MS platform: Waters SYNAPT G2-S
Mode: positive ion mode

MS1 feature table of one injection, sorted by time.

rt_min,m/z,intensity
13.88,323.243,3.3e3
13.88,451.168,3.2e3
13.88,389.198,3.2e3
13.88,362.237,2.9e3
13.88,426.319,2.4e3
13.88,372.272,1.6e3
13.88,399.770,1.5e3
13.88,195.096,1.4e3
13.88,671.441,1.2e3
13.88,163.148,1.1e3
13.88,203.085,1.0e3
13.88,177.164,1.0e3
13.88,413.814,9.4e2
13.88,341.179,8.8e2
13.90,727.569,3.0e3
13.90,874.574,1.7e3
13.90,140.068,1.2e3
13.90,438.287,1.1e3
13.90,796.583,1.1e3
13.90,149.132,9.7e2
13.91,858.598,5.6e3
13.91,834.597,4.6e3
13.91,835.644,3.5e3
13.91,371.264,2.9e3
13.91,705.588,2.0e3
13.91,343.286,1.4e3
13.93,588.532,1.9e3
13.93,546.486,1.7e3
13.93,685.436,1.3e3
13.96,725.556,7.8e3
13.96,703.574,6.0e3
13.96,815.700,4.9e3
13.96,753.585,1.5e3
13.98,811.666,1.4e3
14.12,274.092,4.5e3
14.14,366.139,5.4e3
14.27,140.068,1.8e3
14.30,139.988,1.5e3
14.34,229.141,9.5e2
14.35,110.009,7.9e2
14.35,101.950,6.3e2
14.35,107.966,5.2e2
14.39,145.036,6.6e2
14.41,156.042,1.5e3
14.41,217.105,5.2e2
14.42,143.040,4.5e2
14.44,249.158,1.1e3
14.44,120.024,7.9e2
14.46,133.928,1.7e3
14.47,130.967,3.8e3
14.49,149.941,1.6e3
14.51,172.957,1.0e3
14.51,148.933,5.4e2
14.51,255.831,5.2e2
14.51,158.962,5.1e2
14.54,131.930,3.9e3
14.54,146.962,2.0e3
14.54,293.855,1.2e3
14.54,151.938,5.4e2
14.55,283.827,6.4e2
14.55,174.954,4.5e2
14.61,112.956,9.1e2
14.62,191.941,6.9e2
